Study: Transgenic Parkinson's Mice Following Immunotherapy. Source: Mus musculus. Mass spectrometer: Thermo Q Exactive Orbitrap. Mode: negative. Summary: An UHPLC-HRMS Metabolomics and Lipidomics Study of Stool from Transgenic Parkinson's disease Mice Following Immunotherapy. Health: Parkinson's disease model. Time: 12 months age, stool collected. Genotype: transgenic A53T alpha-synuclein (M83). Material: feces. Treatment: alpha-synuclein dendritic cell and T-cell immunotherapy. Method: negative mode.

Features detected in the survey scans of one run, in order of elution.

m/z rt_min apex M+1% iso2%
351.254 1.07 1.7e4 - -
541.858 1.07 5.0e4 - -
440.890 1.07 1.4e4 - -
689.809 1.08 1.4e4 - -
274.829 1.09 1.4e4 - -
615.900 1.09 1.4e4 - -
421.296 1.09 3.6e4 34 -
829.769 1.09 1.6e4 - -
463.842 1.10 4.5e4 - -
461.846 1.10 3.8e4 - -
701.810 1.10 2.7e4 - -
469.853 1.11 2.4e4 - -
307.195 1.11 2.2e4 - -
398.328 1.11 2.0e4 - -
660.824 1.11 2.0e4 - -
796.800 1.11 1.8e4 - -
340.203 1.11 1.8e4 - -
761.821 1.11 1.7e4 - -
976.761 1.11 1.6e4 - -
248.923 1.13 1.8e4 - -
847.813 1.13 1.5e4 - -
702.812 1.13 1.5e4 - -
450.928 1.13 5.7e4 - -
779.825 1.13 4.0e4 - -
951.771 1.13 2.9e4 - -
462.912 1.13 2.3e4 - -
505.896 1.13 1.4e4 - -
567.831 1.14 3.4e4 - -
389.256 1.14 2.8e4 - -
422.933 1.15 3.9e4 - -
459.844 1.15 3.7e4 - -
478.958 1.15 1.9e4 - -
537.903 1.15 1.6e4 - -
964.740 1.15 3.7e4 - -
805.789 1.15 2.3e4 - -
382.828 1.15 2.0e4 - -
406.891 1.16 5.9e4 - -
939.765 1.16 3.9e4 - -
212.897 1.16 1.8e4 - -
760.777 1.16 1.7e4 - -
690.862 1.17 5.2e4 - -
546.909 1.17 4.5e4 - -
659.826 1.17 2.5e4 - -
248.915 1.17 1.7e4 - -
212.882 1.17 3.3e4 - -
248.994 1.17 2.6e4 - -
212.938 1.17 2.2e4 - -
820.822 1.17 1.4e4 - -
248.926 1.18 2.6e4 - -
465.841 1.18 2.0e4 - -
446.327 1.19 5.6e4 - -
828.766 1.19 5.1e4 - -
356.105 1.19 3.8e4 - -
655.893 1.19 1.7e4 - -
803.792 1.19 6.0e4 - -
682.885 1.19 5.1e4 - -
212.925 1.19 2.3e4 - -
212.877 1.19 2.0e4 - -
385.003 1.19 1.6e4 - -
519.875 1.19 1.4e4 - -
425.990 1.20 1.7e4 - -
1075.741 1.20 1.6e4 - -
971.751 1.21 1.5e4 - -
667.845 1.23 2.3e4 - -
312.172 1.23 1.5e4 - -
526.870 1.23 1.6e4 - -
1017.895 1.24 1.9e4 - -
447.331 1.24 1.7e4 - -
599.872 1.24 1.6e4 - -
806.840 1.25 1.6e4 - -
1106.719 1.25 2.3e4 - -
552.207 1.25 2.2e4 - -
580.156 1.26 4.6e4 - -
687.177 1.26 3.2e4 - -
249.000 1.26 2.6e4 - -
838.790 1.26 1.4e4 - -
1331.746 1.27 1.5e4 - -
367.247 1.27 5.3e4 - -
988.084 1.27 2.4e4 - -
502.141 1.27 1.9e4 - -
1366.713 1.27 1.7e4 - -
1090.746 1.27 1.4e4 - -
991.085 1.27 1.4e4 - -
269.212 1.27 1.4e4 - -
716.132 1.28 6.8e4 34 -
811.810 1.28 4.3e4 - -
518.802 1.28 2.6e4 - -
522.797 1.29 2.2e4 - -
686.839 1.29 1.6e4 - -
672.834 1.29 3.3e4 - -
594.836 1.29 1.9e4 - -
656.827 1.29 1.6e4 - -
1004.074 1.29 1.5e4 - -
581.160 1.29 1.5e4 - -
488.905 1.29 1.5e4 - -
497.289 1.30 2.0e4 - -
926.808 1.30 2.0e4 - -
378.893 1.30 1.9e4 - -
989.089 1.30 1.6e4 - -
854.091 1.30 1.5e4 - -
